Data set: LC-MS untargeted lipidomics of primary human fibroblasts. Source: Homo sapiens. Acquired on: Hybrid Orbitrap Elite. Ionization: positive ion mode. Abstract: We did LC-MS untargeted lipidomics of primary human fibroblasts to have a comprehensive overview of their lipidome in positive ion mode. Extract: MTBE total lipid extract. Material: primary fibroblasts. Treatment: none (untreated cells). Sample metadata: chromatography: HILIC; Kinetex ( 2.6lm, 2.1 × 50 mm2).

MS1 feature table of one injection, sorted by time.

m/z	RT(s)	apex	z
328.233	200	8.4e3	-
360.363	200	7.1e3	-
322.259	200	4.9e3	-
389.258	200	4.2e3	-
207.194	200	4.2e3	-
455.348	200	8.2e3	-
469.364	200	7.6e3	-
485.359	200	7.4e3	-
804.604	200	6.5e3	-
332.213	200	6.3e3	-
565.567	200	6.1e3	-
460.327	200	5.6e3	-
352.306	200	4.4e3	-
268.212	201	1.1e4	-
373.351	201	1.0e4	-
441.332	201	9.0e3	-
399.322	201	7.5e3	-
322.286	201	6.9e3	-
347.183	201	6.4e3	-
530.369	201	6.2e3	-
406.389	201	6.1e3	-
685.203	201	5.9e3	-
306.301	201	4.9e3	-
362.197	201	4.6e3	-
402.285	201	4.3e3	-
389.397	201	4.1e3	-
238.217	202	1.1e4	-
326.254	202	9.8e3	-
380.337	202	7.0e3	-
213.196	202	6.6e3	-
502.374	202	4.8e3	-
525.390	202	4.7e3	-
276.269	202	4.6e3	-
414.431	203	6.3e3	-
392.374	203	5.2e3	-
689.524	203	5.1e3	-
269.211	203	4.7e3	-
227.139	203	3.6e3	-
450.415	204	5.2e3	-
413.338	204	5.1e3	-
389.269	204	5.1e3	-
353.353	204	4.9e3	-
308.243	204	4.6e3	-
790.589	204	8.7e3	-
834.615	204	7.2e3	-
574.395	204	3.4e3	-
246.185	204	3.2e3	-
486.342	205	6.4e3	-
511.374	205	5.0e3	-
297.114	206	8.3e3	-
751.620	207	9.2e3	-
213.160	207	8.0e3	-
480.426	207	6.9e3	-
328.012	207	5.2e3	-
203.036	207	4.8e3	-
280.264	207	4.7e3	-
510.436	207	3.8e3	-
369.384	208	7.0e3	-
723.588	208	6.5e3	-
414.306	208	5.4e3	-
892.657	208	4.7e3	-
357.265	208	4.5e3	-
232.170	208	2.5e3	-
854.584	209	8.0e3	1
269.082	209	7.3e3	-
247.081	209	7.0e3	-
848.631	209	5.9e3	-
623.620	209	5.2e3	-
513.838	209	3.0e3	-
898.610	209	1.2e4	-
599.390	209	9.5e3	-
806.568	209	7.6e3	-
227.176	209	6.2e3	-
319.083	209	5.9e3	-
233.071	209	3.1e3	-
296.259	210	8.3e3	-
277.072	210	7.4e3	-
273.114	210	5.8e3	-
347.183	210	5.7e3	-
282.228	210	4.9e3	-
249.077	210	4.6e3	-
259.098	211	1.0e4	-
321.117	211	9.7e3	-
217.051	211	9.6e3	-
421.346	211	5.0e3	-
277.109	212	7.0e3	-
261.131	212	6.3e3	-
248.238	212	5.9e3	-
595.588	212	5.6e3	-
539.405	212	5.4e3	-
261.096	212	5.3e3	-
500.358	212	5.3e3	-
277.910	212	5.2e3	-
337.212	212	5.0e3	-
219.049	212	3.8e3	-
516.208	213	6.5e3	-
386.327	213	5.0e3	-
249.206	213	4.9e3	-
759.222	213	4.5e3	-
436.342	213	3.7e3	-
360.170	214	1.1e4	-
339.161	214	7.9e3	-
472.363	214	5.7e3	-
200.148	214	5.3e3	-
525.389	214	4.9e3	-
240.181	214	4.4e3	-
217.107	214	9.0e3	-
864.626	214	8.9e3	-
225.196	214	5.7e3	-
513.388	214	4.2e3	-
942.635	215	7.8e3	-
444.317	215	7.4e3	-
371.228	215	7.1e3	-
908.651	215	6.9e3	-
433.284	215	5.2e3	-
332.139	215	3.6e3	-
483.379	216	6.4e3	-
878.641	216	5.2e3	-
1036.772	216	4.6e3	-
936.683	216	4.0e3	-
402.321	217	1.1e4	-
407.056	217	8.7e3	-
233.065	217	6.8e3	-
430.352	217	4.7e3	-
463.343	218	9.1e3	-
255.159	218	8.6e3	-
235.000	218	7.0e3	-
298.222	218	5.6e3	-
208.181	218	5.2e3	-
834.239	218	3.8e3	-
502.348	218	9.4e3	2
527.403	218	9.0e3	2
301.285	218	4.0e3	-
549.416	219	1.1e4	-
986.662	219	9.7e3	-
1080.798	219	5.3e3	-
386.338	219	3.9e3	-
400.072	220	9.2e3	-
300.202	220	8.3e3	-
384.296	220	7.2e3	-
296.243	220	4.8e3	-
324.238	220	4.4e3	-
226.952	220	4.4e3	-
499.372	220	2.2e3	-
524.361	221	8.5e3	-
444.380	221	6.5e3	-
350.326	221	6.2e3	-
427.378	221	5.6e3	-
526.410	221	4.7e3	-
215.080	221	4.6e3	-
405.264	222	8.6e3	-
906.259	222	7.2e3	-
801.596	222	7.0e3	-
488.343	222	5.9e3	-
1030.690	222	5.7e3	-
681.484	222	5.3e3	-
223.169	222	4.1e3	-
478.372	222	4.1e3	-
363.293	223	1.0e4	-
832.627	223	6.3e3	-
513.836	223	4.2e3	-
557.414	223	1.1e4	-
229.228	223	1.1e4	-
546.374	223	9.2e3	-
272.259	223	7.8e3	-
904.685	223	6.3e3	-
248.238	223	5.0e3	-
613.552	223	4.5e3	-
392.373	224	4.0e3	-
244.206	224	3.8e3	-
579.426	225	1.0e4	-
442.400	225	9.0e3	-
639.517	225	8.6e3	-
272.186	225	6.6e3	-
210.185	225	6.5e3	-
625.501	225	6.2e3	-
444.332	225	4.6e3	-
408.245	226	1.0e4	-
389.251	226	7.8e3	-
254.196	226	7.4e3	-
611.485	226	5.8e3	-
443.348	226	4.1e3	-
568.387	227	9.4e3	-
450.358	227	8.5e3	-
920.680	227	7.5e3	-
201.112	227	3.2e3	-
217.107	228	1.1e4	-
601.440	228	1.0e4	2
291.088	228	8.8e3	-
440.358	228	6.5e3	-
600.468	228	5.5e3	-
588.410	228	6.1e3	-
228.196	228	5.8e3	-
394.352	228	5.2e3	-
623.452	229	1.1e4	2
465.377	229	4.3e3	-
964.706	230	1.2e4	-
752.555	230	9.0e3	-
402.094	230	5.8e3	-
430.389	230	5.4e3	-
